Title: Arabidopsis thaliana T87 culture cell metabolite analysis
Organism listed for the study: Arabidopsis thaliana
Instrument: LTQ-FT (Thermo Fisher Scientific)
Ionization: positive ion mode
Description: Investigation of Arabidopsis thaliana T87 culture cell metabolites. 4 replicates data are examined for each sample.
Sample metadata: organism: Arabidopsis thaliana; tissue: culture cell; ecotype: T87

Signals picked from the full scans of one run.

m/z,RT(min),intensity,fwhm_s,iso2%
1049.631,28.92,1.1e5,7,-
990.182,28.92,1.0e5,18,-
1122.208,28.92,1.0e5,10,-
1121.472,28.92,9.6e4,10,-
989.180,28.92,9.1e4,14,-
989.240,28.92,8.7e4,11,-
935.118,28.92,8.5e4,14,-
989.888,28.92,8.5e4,14,-
1202.008,28.92,8.5e4,15,-
885.849,28.92,5.8e4,8,-
1199.931,28.92,5.6e4,15,-
1200.578,28.92,5.0e4,15,-
1402.176,28.92,4.7e4,17,-
1052.132,28.94,1.7e5,12,-
932.671,28.94,1.6e5,12,-
987.357,28.94,1.5e5,5,-
1201.791,28.94,1.5e5,18,-
1048.941,28.94,1.3e5,6,-
1119.338,28.94,1.3e5,17,-
932.950,28.94,1.3e5,15,-
990.361,28.94,1.2e5,13,-
1121.072,28.94,1.0e5,13,-
934.948,28.94,1.0e5,5,-
1050.254,28.94,1.0e5,16,-
1120.539,28.94,1.0e5,15,-
987.946,28.94,8.1e4,12,-
1294.161,28.94,6.7e4,13,-
990.772,28.94,6.7e4,4,-
1200.792,28.94,5.6e4,6,-
1123.267,28.94,4.9e4,4,-
1123.535,28.94,4.6e4,7,-
1051.819,28.95,1.9e5,9,-
1202.079,28.95,1.5e5,12,-
1051.693,28.95,1.4e5,11,-
1051.759,28.95,1.4e5,20,-
935.062,28.95,1.3e5,9,-
1294.319,28.95,1.1e5,6,-
990.299,28.95,9.0e4,7,-
1401.928,28.95,8.6e4,6,-
1052.383,28.95,7.7e4,12,-
